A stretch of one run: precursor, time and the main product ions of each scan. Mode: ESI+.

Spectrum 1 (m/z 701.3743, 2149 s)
#mz Intensity
86.0968 25.0
120.0806 13.4
166.0856 6.1
194.1171 8.5
212.1273 14.0
228.1014 13.6
230.1169 11.1
230.1385 10.0
233.1643 21.6
246.1122 5.9
255.1124 7.0
264.1222 24.1
279.1698 8.3
295.1792 4.8
311.1743 100.0
312.1782 12.3
323.1741 16.1
339.1686 36.5
341.1843 86.1
342.1885 11.8
351.1690 21.7
359.1945 46.4
360.1974 6.7
369.1793 17.0
377.2050 9.9
387.1904 11.3
452.2534 5.5

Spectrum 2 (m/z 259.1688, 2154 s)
#mz Intensity
113.0597 4.2
136.9309 24.3
147.0326 4.0
154.9413 100.0
172.9427 13.9
172.9519 91.7
173.0482 7.3
173.0958 5.3
177.9480 6.7
177.9573 31.0
189.0906 23.3
190.9624 9.6
191.0586 22.2
195.9584 12.1
195.9679 25.1
199.1113 35.8
212.1191 4.1
219.0536 22.2
241.1581 98.7
242.1615 15.8
259.1687 24.4

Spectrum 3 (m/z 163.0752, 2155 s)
#mz Intensity
57.0706 9.0
82.0142 67.5
89.0601 21.5
100.0246 100.0
105.0337 45.2
118.0349 7.9
123.0403 11.6
163.0750 29.0

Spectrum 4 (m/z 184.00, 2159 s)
#mz Intensity
60.9583 6.3
69.0340 12.0
81.0703 6.0
84.9601 100.0
95.0858 6.0
98.9844 15.8
101.9500 5.9
102.9704 27.9
105.0336 5.3
113.9636 9.9
119.9603 6.2
119.9876 4.4
120.9807 6.1
121.1011 4.7
123.0803 4.6
123.1167 4.9
125.9860 38.3
127.0152 5.2
137.9706 4.0
143.9964 12.0

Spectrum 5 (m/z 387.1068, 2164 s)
#mz Intensity
135.0438 30.8
149.0594 5.6
163.0385 4.3
177.0542 20.5
193.0491 15.4
195.0648 4.8
205.0491 19.5
209.0439 20.4
223.0595 100.0
224.0628 9.7
285.0750 7.3

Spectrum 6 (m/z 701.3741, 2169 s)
#mz Intensity
86.0968 27.1
120.0808 12.4
166.0857 5.0
194.1170 5.1
212.1276 12.5
228.1012 9.8
230.1171 11.7
230.1378 8.5
233.1642 15.1
246.1117 4.3
255.1127 4.9
261.1592 4.7
264.1225 22.9
279.1697 6.8
311.1743 100.0
312.1778 13.0
323.1741 14.0
339.1690 29.0
340.1712 5.3
341.1844 76.2
342.1888 11.3
351.1690 16.7
359.1952 46.1
360.1982 4.8
369.1797 20.5
377.2056 9.1
387.1901 11.1

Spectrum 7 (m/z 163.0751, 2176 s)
#mz Intensity
57.0706 9.3
82.0142 65.9
83.0859 4.1
89.0601 23.0
100.0246 100.0
105.0337 47.8
107.0704 4.0
118.0349 7.2
123.0402 10.7
145.0645 4.4
145.1008 8.9
163.0750 29.3

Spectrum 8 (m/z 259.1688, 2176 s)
#mz Intensity
136.9308 25.8
154.9413 100.0
172.9426 15.2
172.9519 83.0
173.0480 8.1
177.9479 6.7
177.9573 29.3
189.0906 9.1
190.9529 4.4
190.9623 9.7
191.0586 22.1
195.9583 11.2
195.9678 22.9
199.1113 22.9
218.0659 4.2
219.0536 20.0
241.1580 52.9
242.1615 9.8
259.1687 14.2

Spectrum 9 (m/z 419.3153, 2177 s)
#mz Intensity
57.0706 17.3
71.0861 32.6
85.1015 17.9
108.0444 20.9
149.0230 100.0
150.0262 5.6
195.0285 4.1
209.0440 16.4
271.1684 9.1
283.1692 4.4
301.1784 4.8

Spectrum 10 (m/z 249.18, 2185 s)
#mz Intensity
84.9601 6.2
109.1012 11.3
118.0776 18.3
125.9861 5.3
133.1010 4.2
150.0672 12.1
160.1243 8.4
161.0957 100.0
162.0990 9.6
176.1193 7.7
184.9692 17.9
189.0904 4.9
196.0746 6.5
203.1062 5.0
231.1011 6.8

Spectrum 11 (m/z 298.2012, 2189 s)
#mz Intensity
193.0168 5.2
207.1375 6.8
209.1168 8.9
211.0274 4.8
235.1324 21.9
253.1428 100.0
254.1462 14.0

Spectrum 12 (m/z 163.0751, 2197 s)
#mz Intensity
57.0706 8.0
82.0142 69.3
83.0859 4.2
89.0601 23.6
100.0246 100.0
105.0336 46.9
118.0349 7.0
123.0402 12.0
145.0644 4.6
145.1008 4.3
163.0749 27.4

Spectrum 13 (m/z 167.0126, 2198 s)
#mz Intensity
84.9601 100.0
102.9704 33.4
120.9808 8.1
125.9861 14.8

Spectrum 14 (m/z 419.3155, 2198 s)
#mz Intensity
57.0706 20.6
71.0861 35.4
85.1016 19.5
108.0445 19.4
149.0230 100.0
150.0263 7.5
209.0440 11.3

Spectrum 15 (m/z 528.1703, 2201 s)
#mz Intensity
231.0646 35.0
232.0681 4.2
299.0542 93.7
300.0574 13.5
317.0644 100.0
318.0681 13.1

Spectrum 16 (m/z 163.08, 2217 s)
#mz Intensity
57.0706 8.7
82.0142 65.7
83.0860 4.5
89.0601 22.0
100.0246 100.0
105.0337 50.1
107.0704 4.2
118.0349 6.9
123.0403 11.6
145.0645 4.4

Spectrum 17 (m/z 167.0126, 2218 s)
#mz Intensity
84.9601 100.0
102.9704 27.8
120.9808 6.5
125.9861 13.3

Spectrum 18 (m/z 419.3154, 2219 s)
#mz Intensity
57.0706 19.4
71.0861 38.7
85.1016 19.6
108.0445 17.8
118.0861 4.1
149.0230 100.0
150.0263 6.0
209.0439 6.6
342.2627 6.8
384.2732 7.3
402.2840 17.1

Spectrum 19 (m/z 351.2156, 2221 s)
#mz Intensity
74.0969 4.0
95.0859 4.2
101.0600 4.4
189.0907 20.8
227.1789 9.1
241.1581 12.4
245.1895 100.0
246.1929 16.4
259.1685 7.6
269.1894 5.5
287.2000 5.4
291.1948 18.6
292.1980 4.2
315.1938 5.5
333.2047 6.0
351.2151 12.7

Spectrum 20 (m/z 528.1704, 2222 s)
#mz Intensity
231.0647 32.4
299.0541 92.7
300.0575 9.7
317.0646 100.0
318.0677 11.8

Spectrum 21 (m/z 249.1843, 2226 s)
#mz Intensity
56.9655 4.7
67.0549 13.0
81.0704 6.0
109.1013 100.0
110.1047 7.7
118.0777 14.6
133.1009 4.2
150.0673 7.5
160.1244 7.6
161.0958 72.4
162.0992 7.5
176.1192 5.4
179.0902 6.5
179.1063 4.7
184.9693 10.8
188.0955 5.4
206.1059 4.8
231.1012 4.2

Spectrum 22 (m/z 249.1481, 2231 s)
#mz Intensity
67.0549 12.9
81.0704 5.2
109.1013 100.0
110.1047 7.0
118.0778 11.8
150.0674 6.3
160.1245 5.1
161.0958 62.5
162.0992 5.9
176.1195 4.3
179.1064 4.7
184.9693 9.7
206.1061 5.2
231.1013 4.6

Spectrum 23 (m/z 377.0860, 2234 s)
#mz Intensity
109.1012 7.3
259.0594 6.8
269.0434 5.2
273.0749 100.0
274.0783 14.3
285.0387 6.0
301.0697 7.7
313.0327 6.6
317.0644 46.3
318.0677 6.3
331.0432 4.4
331.0798 49.1
332.0832 7.4
345.0589 8.0
363.0692 9.4

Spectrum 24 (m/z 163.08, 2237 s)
#mz Intensity
57.0706 8.8
82.0142 61.7
83.0859 4.0
89.0600 22.1
100.0245 100.0
105.0336 49.6
118.0349 7.4
123.0402 12.4

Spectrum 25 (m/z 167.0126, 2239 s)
#mz Intensity
84.9601 100.0
102.9705 33.6
120.9808 7.7
125.9862 14.4

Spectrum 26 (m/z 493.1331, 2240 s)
#mz Intensity
209.0441 4.2
231.0646 95.5
232.0682 7.8
271.0594 7.4
299.0541 95.4
300.0575 10.5
317.0645 100.0
318.0677 12.2

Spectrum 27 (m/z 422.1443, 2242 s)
#mz Intensity
273.0750 100.0
274.0782 13.7
285.0387 4.4
301.0697 25.2
313.0333 6.4
317.0645 69.1
318.0680 10.6
331.0438 6.4
331.0797 70.0
332.0832 12.1
345.0591 30.4
346.0616 5.7
363.0699 17.2
377.0858 4.2

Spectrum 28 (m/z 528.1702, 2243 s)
#mz Intensity
231.0648 32.9
299.0544 95.1
300.0579 13.4
317.0649 100.0
318.0683 12.6
331.0804 4.6

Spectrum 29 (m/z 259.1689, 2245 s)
#mz Intensity
56.9655 6.8
97.9916 12.3
136.9308 24.8
148.0642 4.2
152.0485 8.5
154.9413 100.0
161.0537 18.6
170.0589 6.9
171.0800 4.6
172.9425 16.0
172.9518 83.1
173.0482 8.2
173.0636 5.7
177.9479 8.6
177.9572 29.0
189.0906 30.3
190.9528 4.0
190.9623 8.0
191.0586 24.3
195.9583 10.7
195.9678 22.6
199.1113 18.6
201.1268 4.2
219.0536 21.8
229.1219 5.1
241.1580 48.8
242.1614 8.3
259.1687 15.9

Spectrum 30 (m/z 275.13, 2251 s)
#mz Intensity
81.0703 2.3
93.0702 2.0
95.0858 2.1
99.9872 2.2
119.0854 2.8
145.1008 1.9
157.1008 2.8
159.0801 2.4
159.1165 13.7
161.0957 2.9
161.1320 2.8
165.0542 2.3
171.0326 2.4
173.0956 3.3
173.1321 12.7
183.1164 5.3
187.1113 11.6
201.1269 42.7
202.1302 5.7
203.1427 6.5
211.1113 8.6
219.1374 9.2
229.1217 45.4
230.1251 6.3
243.1737 3.6
247.1322 16.0
248.1355 2.2
275.1269 100.0

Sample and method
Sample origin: Aspergillus wentii
Mass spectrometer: Q Exactive
Study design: Fungal artificial chromosome mass spectrometry (FAC-MS) study in which Aspergillus species extracts are used to detect metabolites from heterologously expressed biosynthetic gene clusters. Runs cover A. aculeatus, A. terreus and A. wentii, four each.
Dataset: FAC-MS A terreus
